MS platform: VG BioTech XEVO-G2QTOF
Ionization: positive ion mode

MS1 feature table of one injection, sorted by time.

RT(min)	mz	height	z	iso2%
9.82	153.958	1.5e2	-	-
9.82	255.228	3.4e2	-	-
9.82	454.290	2.4e2	-	-
9.82	277.173	1.9e2	-	-
9.82	174.957	1.3e2	-	-
9.83	112.516	1.9e2	-	-
9.83	101.069	1.2e2	-	-
9.83	223.988	2.6e2	-	-
9.83	85.077	1.4e2	-	-
9.83	128.104	1.4e2	-	-
9.84	224.162	4.2e2	-	-
9.84	163.039	2.5e2	-	-
9.84	91.008	1.3e2	-	-
9.85	496.338	8.4e2	-	-
9.85	497.348	2.8e2	-	-
9.85	156.991	1.6e2	-	-
9.85	281.245	1.4e2	-	-
9.85	121.062	1.4e2	-	-
9.85	158.959	1.7e2	-	-
9.85	142.121	1.6e2	-	-
9.85	160.982	1.4e2	-	-
9.85	195.992	1.4e2	-	-
9.85	381.078	1.4e2	-	-
9.86	186.982	2.4e2	-	-
9.87	163.036	2.3e2	-	-
9.87	190.956	1.5e2	-	-
9.87	255.238	1.3e2	-	-
9.87	121.064	1.4e2	-	-
9.87	109.518	1.3e2	-	-
9.88	113.016	3.2e2	-	-
9.88	151.036	1.7e2	-	-
9.88	169.083	2.0e2	-	-
9.89	186.978	2.6e2	-	-
9.89	143.960	1.4e2	-	-
9.89	223.988	2.8e2	-	-
9.89	130.048	2.1e2	-	-
9.91	522.363	2.0e2	-	-
9.91	94.044	2.0e2	-	-
9.91	188.958	1.3e2	-	-
9.91	182.960	1.2e2	-	-
9.92	91.503	3.6e2	-	-
9.92	163.039	2.2e2	-	-
9.92	165.984	1.2e2	-	-
9.92	255.231	2.1e2	-	-
9.92	151.039	1.9e2	-	-
9.93	148.062	1.6e2	-	-
9.93	142.125	3.1e2	-	-
9.93	141.983	2.7e2	-	-
9.93	140.995	2.0e2	-	-
9.94	142.121	3.2e2	-	-
9.94	131.533	1.8e2	-	-
9.95	522.365	3.0e2	-	-
9.95	106.087	1.9e2	-	-
9.95	110.020	1.8e2	-	-
9.97	186.983	3.9e2	-	-
9.97	121.064	1.5e2	-	-
9.97	188.955	1.5e2	-	-
9.97	297.242	1.3e2	-	-
9.98	101.071	1.5e2	-	-
9.98	484.344	1.6e2	-	-
9.98	439.288	1.6e2	-	-
9.99	182.963	1.8e2	-	-
9.99	224.163	3.9e2	-	-
9.99	421.273	2.2e2	-	-
9.99	158.962	1.4e2	-	-
10.00	131.531	1.9e2	-	-
10.01	153.128	1.5e2	-	-
10.01	284.908	1.4e2	-	-
10.01	91.505	3.1e2	-	-
10.01	186.984	2.9e2	-	-
10.01	279.235	1.8e2	-	-
10.02	687.233	2.1e2	-	-
10.02	692.219	1.8e2	-	-
10.02	147.932	1.7e2	-	-
10.02	279.226	1.4e2	-	-
10.03	184.985	8.0e2	-	-
10.03	669.261	4.0e2	1	-
10.03	160.985	1.6e2	-	-
10.03	722.241	1.4e2	-	-
10.03	675.223	7.5e2	-	-
10.03	659.226	6.2e2	-	-
10.03	186.981	4.2e2	-	-
10.03	283.261	2.3e2	-	-
10.03	130.049	2.3e2	-	-
10.03	128.107	1.5e2	-	-
10.03	151.032	1.5e2	-	-
10.03	690.222	1.4e2	-	-
10.03	691.204	1.3e2	-	-
10.03	643.234	6.3e2	-	-
10.03	140.994	3.6e2	-	-
10.03	637.262	2.7e2	-	-
10.03	281.251	1.6e2	-	-
10.03	171.149	1.2e2	-	-
10.04	641.246	2.1e2	-	-
10.04	671.260	1.3e2	-	-
10.04	658.224	7.0e2	-	-
10.04	674.218	4.5e2	-	-
10.04	642.233	3.4e2	-	-
10.04	621.273	3.4e2	1	-
10.04	676.233	3.0e2	1	-
10.04	689.214	2.0e2	-	-
10.04	110.022	1.9e2	-	-
10.04	660.230	1.5e2	-	-
10.05	659.235	3.0e2	-	-
10.05	687.217	1.9e2	-	-
10.05	674.202	1.7e2	-	-
10.05	85.075	1.6e2	-	-
10.05	190.957	1.4e2	-	-
10.05	645.235	1.3e2	-	-
10.05	689.248	1.2e2	-	-
10.05	673.218	6.1e2	-	-
10.06	669.250	2.5e2	-	-
10.06	688.235	1.6e2	-	-
10.06	637.246	1.4e2	-	-
10.06	707.233	1.3e2	-	-
10.06	224.162	4.5e2	-	-
10.06	691.233	2.9e2	-	-
10.06	638.273	2.0e2	-	-
10.06	624.297	1.8e2	-	-
10.06	653.267	1.8e2	-	-
10.06	279.158	1.6e2	-	-
10.07	90.503	3.6e2	-	-
10.07	163.037	1.8e2	-	-
10.07	279.162	2.4e2	-	-
10.07	256.918	1.4e2	-	-
10.07	674.226	1.2e2	-	-
10.08	113.015	2.2e2	-	-
10.08	156.989	2.0e2	-	-
10.08	188.954	2.4e2	-	-
10.08	381.076	1.6e2	-	-
10.08	279.231	1.3e2	-	-
10.09	91.505	1.8e2	-	-
10.09	101.072	1.3e2	-	-
10.09	284.911	2.3e2	-	-
10.09	624.275	1.3e2	-	-
10.10	149.023	8.1e2	1	-
10.10	279.158	2.7e2	-	-
10.10	140.998	2.4e2	-	-
10.10	223.995	2.2e2	-	-
10.10	141.986	2.0e2	-	-
10.10	317.110	1.3e2	-	-
10.10	255.226	1.2e2	-	-
10.11	223.987	3.0e2	-	-
10.11	190.957	2.0e2	-	-
10.11	149.933	1.6e2	-	-
10.11	449.113	1.2e2	-	-
10.15	91.502	2.6e2	-	-
10.15	130.050	2.5e2	-	-
10.15	639.284	2.1e2	-	-
10.15	151.031	2.0e2	-	-
10.15	110.023	1.8e2	-	-
10.15	158.961	1.4e2	-	-
10.15	608.287	1.4e2	-	-
10.16	283.264	3.8e2	-	-
10.16	703.218	1.9e2	-	-
10.16	106.085	1.5e2	-	-
10.16	354.408	1.3e2	-	-
10.16	186.981	3.0e2	-	-
10.16	131.533	2.7e2	-	-
10.16	85.075	1.9e2	-	-
10.16	182.960	1.4e2	-	-
10.17	719.224	1.4e2	-	-
10.17	110.019	1.4e2	-	-
10.17	151.042	1.3e2	-	-
10.17	163.039	2.3e2	-	-
10.17	148.061	1.7e2	-	-
10.17	160.982	1.6e2	-	-
10.17	279.231	1.6e2	-	-
10.17	640.283	1.3e2	-	-
10.17	195.993	1.7e2	-	-
10.19	102.128	1.9e2	-	-
10.19	91.504	2.2e2	-	-
10.19	188.961	1.5e2	-	-
10.20	297.241	1.4e2	-	-
10.20	151.037	1.2e2	-	-
10.20	169.083	2.3e2	-	-
10.21	140.995	2.4e2	-	-
10.21	131.530	2.1e2	-	-
10.21	223.992	1.8e2	-	-
10.21	608.282	1.6e2	-	-
10.21	109.520	1.3e2	-	-
10.21	139.987	5.8e2	-	-
10.22	147.930	2.0e2	-	-
10.22	110.021	1.8e2	-	-
10.22	163.040	2.6e2	-	-
10.23	283.261	3.8e2	-	-
10.23	113.017	3.4e2	-	-
10.23	131.534	1.6e2	-	-
10.23	121.064	1.5e2	-	-
10.23	111.520	5.0e2	-	-
10.23	190.959	1.5e2	-	-
10.23	141.985	1.4e2	-	-
10.23	608.294	1.3e2	-	-
10.23	156.989	2.3e2	-	-
10.23	225.168	1.6e2	-	-
10.24	223.988	3.6e2	-	-
10.24	284.912	1.8e2	-	-
10.24	624.289	1.5e2	-	-
10.24	284.261	1.2e2	-	-
10.24	224.169	4.5e2	-	-
